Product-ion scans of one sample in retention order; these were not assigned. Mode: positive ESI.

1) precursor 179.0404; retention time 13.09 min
* 59.049 <41.2>
* 76.028 <29.3>
* 86.084 <35.2>
* 93.070 <32.3>
* 95.028 <35.0>
* 96.080 <49.0>
* 99.022 <31.2>
* 109.101 <50.6>
* 115.041 <81.1>
* 119.086 <68.0>
* 122.097 <53.2>
* 123.080 <41.4>
* 133.101 <62.5>
* 136.113 <100.0>
* 137.096 <70.0>
* 138.128 <64.5>
* 155.933 <83.5>
* 161.096 <77.8>
* 161.133 <56.7>
* 164.040 <71.3>

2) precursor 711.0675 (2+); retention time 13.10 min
* 71.037 <12.2>
* 88.064 <7.2>
* 91.623 <5.1>
* 177.044 <100.0>
* 179.041 <68.8>
* 181.038 <7.0>
* 283.049 <12.5>
* 285.047 <12.1>
* 287.044 <5.7>
* 336.053 <5.3>
* 338.050 <4.9>

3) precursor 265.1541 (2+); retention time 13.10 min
* 120.081 <100.0>

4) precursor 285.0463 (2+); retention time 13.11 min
* 57.070 <7.1>
* 69.070 <7.9>
* 81.070 <8.0>
* 83.085 <6.8>
* 95.086 <12.9>
* 109.101 <8.5>
* 137.046 <17.4>
* 153.041 <100.0>

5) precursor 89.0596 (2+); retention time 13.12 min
* 50.831 <2.3>
* 58.029 <3.4>
* 58.105 <2.3>
* 62.906 <2.3>
* 64.052 <2.4>
* 64.208 <2.7>
* 69.472 <2.8>
* 71.151 <2.7>
* 72.044 <11.5>
* 72.081 <11.9>
* 77.470 <2.4>
* 87.004 <40.2>
* 89.060 <100.0>
* 90.948 <5.4>
* 96.009 <5.4>
* 98.194 <2.9>
* 98.639 <2.6>
* 106.910 <2.7>
* 108.958 <5.9>

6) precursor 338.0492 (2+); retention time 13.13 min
* 51.223 <13.9>
* 53.070 <13.0>
* 54.278 <12.1>
* 67.847 <15.6>
* 71.037 <100.0>
* 73.034 <19.6>
* 80.662 <13.7>
* 83.189 <15.4>
* 91.622 <24.8>
* 96.894 <16.2>
* 96.910 <14.0>
* 112.685 <13.9>
* 119.187 <14.4>
* 131.115 <15.6>
* 144.057 <16.7>
* 170.631 <15.1>
* 171.595 <15.9>
* 179.041 <16.1>
* 182.081 <22.6>
* 183.085 <35.8>
* 207.781 <16.2>
* 210.735 <16.4>
* 258.549 <16.7>
* 277.776 <15.5>
* 280.768 <14.3>
* 293.134 <17.1>
* 352.950 <18.2>

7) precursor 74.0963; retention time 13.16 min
* 74.060 <1.8>
* 74.096 <100.0>

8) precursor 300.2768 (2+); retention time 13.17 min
* 58.065 <100.0>
* 140.143 <49.3>
* 263.733 <12.2>
* 321.276 <8.7>
* 347.291 <6.6>
* 348.286 <6.1>
* 460.412 <21.9>
* 486.428 <9.0>

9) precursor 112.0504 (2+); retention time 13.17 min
* 69.045 <3.1>
* 94.040 <0.7>
* 95.024 <7.9>
* 112.051 <100.0>

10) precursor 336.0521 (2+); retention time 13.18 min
* 50.698 <12.4>
* 63.945 <13.3>
* 71.037 <61.0>
* 72.081 <18.1>
* 80.948 <19.3>
* 85.387 <12.7>
* 86.096 <100.0>
* 86.430 <13.5>
* 91.623 <30.6>
* 98.326 <16.7>
* 100.226 <15.5>
* 120.081 <92.9>
* 128.423 <15.5>
* 135.800 <16.2>
* 148.977 <15.0>
* 154.379 <16.0>
* 155.473 <15.1>
* 160.127 <16.0>
* 166.319 <16.4>
* 177.044 <18.2>
* 252.101 <16.6>

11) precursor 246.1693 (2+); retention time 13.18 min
* 60.081 <9.1>
* 85.028 <100.0>
* 85.065 <4.7>
* 86.096 <4.7>
* 102.091 <5.8>
* 187.096 <12.1>
* 246.170 <14.2>

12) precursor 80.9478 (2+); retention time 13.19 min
* 50.279 <1.5>
* 53.039 <4.1>
* 54.034 <12.3>
* 55.643 <1.4>
* 56.710 <1.5>
* 64.442 <1.6>
* 69.241 <1.5>
* 76.429 <1.4>
* 77.662 <1.5>
* 79.054 <30.6>
* 79.075 <1.6>
* 80.948 <100.0>

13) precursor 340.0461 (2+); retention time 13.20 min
* 51.728 <6.4>
* 59.061 <9.3>
* 65.705 <6.9>
* 67.966 <7.5>
* 68.694 <6.8>
* 71.037 <33.0>
* 73.034 <12.5>
* 74.096 <100.0>
* 74.688 <6.6>
* 88.967 <7.9>
* 91.753 <8.6>
* 94.610 <8.1>
* 120.081 <13.3>
* 120.378 <9.7>
* 153.950 <7.8>
* 160.402 <8.5>
* 166.086 <38.4>
* 177.723 <8.8>
* 179.447 <8.5>
* 184.987 <10.4>
* 198.659 <8.9>
* 200.220 <8.3>
* 240.770 <9.2>
* 263.754 <8.9>
* 283.587 <9.5>
* 334.521 <9.5>
* 344.030 <10.0>

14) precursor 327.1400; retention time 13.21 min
* 59.061 <100.0>
* 137.046 <4.0>

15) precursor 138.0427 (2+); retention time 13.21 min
* 95.043 <2.9>
* 111.038 <4.8>
* 120.039 <4.2>
* 138.043 <100.0>

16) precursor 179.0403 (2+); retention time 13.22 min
* 119.086 <6.3>
* 137.046 <43.9>
* 137.096 <7.2>
* 137.923 <4.3>
* 138.043 <28.4>
* 138.049 <100.0>

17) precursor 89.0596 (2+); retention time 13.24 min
* 55.055 <4.6>
* 55.330 <2.3>
* 70.564 <3.0>
* 72.044 <13.4>
* 72.081 <19.1>
* 72.937 <4.3>
* 77.999 <4.6>
* 87.004 <22.9>
* 89.060 <100.0>
* 90.948 <3.0>
* 91.622 <3.0>
* 102.819 <2.5>
* 108.958 <3.9>

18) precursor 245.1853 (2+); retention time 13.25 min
* 86.096 <100.0>

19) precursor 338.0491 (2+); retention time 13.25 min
* 52.538 <14.3>
* 55.730 <13.5>
* 59.049 <17.9>
* 62.244 <15.5>
* 68.958 <12.7>
* 69.687 <16.9>
* 71.037 <100.0>
* 74.179 <14.9>
* 74.848 <17.5>
* 75.327 <15.1>
* 91.193 <15.2>
* 91.891 <15.4>
* 104.501 <20.3>
* 116.266 <18.1>
* 127.264 <16.3>
* 131.615 <19.6>
* 155.089 <27.7>
* 160.942 <20.3>
* 177.044 <22.6>
* 182.082 <32.6>
* 183.085 <42.1>
* 224.905 <18.5>
* 256.263 <29.7>
* 270.941 <20.9>
* 357.611 <18.6>
* 358.059 <19.8>

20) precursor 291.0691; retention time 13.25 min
* 159.028 <100.0>

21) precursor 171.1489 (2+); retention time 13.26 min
* 55.055 <4.0>
* 58.065 <30.6>
* 72.044 <25.7>
* 72.081 <3.8>
* 81.070 <5.2>
* 83.086 <7.9>
* 89.071 <41.1>
* 96.081 <5.7>
* 98.096 <7.8>
* 111.092 <2.4>
* 112.095 <5.3>
* 113.107 <2.6>
* 114.091 <1.8>
* 115.087 <3.3>
* 153.139 <2.5>
* 154.123 <13.3>
* 171.149 <100.0>

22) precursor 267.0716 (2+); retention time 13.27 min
* 137.046 <100.0>

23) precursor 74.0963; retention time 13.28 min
* 74.060 <2.5>
* 74.096 <100.0>

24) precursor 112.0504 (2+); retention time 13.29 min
* 69.045 <3.1>
* 94.040 <1.0>
* 95.024 <8.3>
* 112.051 <100.0>

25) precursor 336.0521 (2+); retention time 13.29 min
* 52.563 <6.1>
* 55.432 <8.3>
* 56.050 <49.2>
* 61.011 <12.5>
* 61.115 <7.6>
* 61.859 <6.5>
* 61.999 <6.4>
* 63.087 <6.6>
* 70.598 <7.9>
* 71.037 <13.3>
* 74.436 <7.9>
* 82.513 <8.0>
* 83.059 <8.1>
* 86.096 <64.8>
* 89.817 <7.7>
* 99.083 <8.2>
* 101.039 <7.4>
* 104.053 <70.7>
* 120.081 <98.6>
* 182.206 <7.5>
* 188.071 <100.0>
* 196.788 <8.8>
* 199.599 <9.2>
* 205.097 <8.5>
* 211.590 <8.2>
* 211.970 <8.1>
* 233.165 <10.5>
* 357.363 <10.6>

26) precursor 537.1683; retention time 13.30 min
* 137.046 <100.0>

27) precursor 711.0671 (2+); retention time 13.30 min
* 71.037 <17.6>
* 73.034 <4.4>
* 88.064 <9.1>
* 177.044 <100.0>
* 179.041 <66.4>
* 181.038 <7.5>
* 283.049 <13.3>
* 285.047 <17.7>
* 338.049 <5.7>

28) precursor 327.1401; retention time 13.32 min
* 59.061 <100.0>

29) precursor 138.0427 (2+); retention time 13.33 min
* 95.043 <2.8>
* 111.038 <4.9>
* 120.039 <3.9>
* 138.043 <100.0>

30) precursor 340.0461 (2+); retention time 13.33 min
* 50.595 <11.7>
* 59.061 <35.2>
* 68.175 <14.6>
* 69.593 <13.8>
* 71.037 <100.0>
* 73.034 <33.8>
* 74.096 <94.3>
* 76.780 <14.9>
* 84.318 <14.0>
* 90.814 <15.4>
* 95.229 <16.3>
* 99.947 <19.7>
* 119.445 <14.1>
* 120.677 <14.6>
* 125.025 <16.4>
* 128.299 <20.9>
* 132.068 <15.7>
* 133.602 <19.3>
* 177.851 <17.6>
* 178.839 <17.6>
* 179.041 <17.3>
* 199.470 <15.7>
* 203.241 <18.2>
* 259.667 <18.7>
* 288.199 <15.4>
* 347.028 <18.2>

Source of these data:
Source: Mus musculus
Acquired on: Thermo Exactive Plus Orbitrap
Material: bone marrow-derived macrophages
Method: HILIC, positive mode
Treatment: cystine starvation
Genotype: wild type
Time: 9 h
Run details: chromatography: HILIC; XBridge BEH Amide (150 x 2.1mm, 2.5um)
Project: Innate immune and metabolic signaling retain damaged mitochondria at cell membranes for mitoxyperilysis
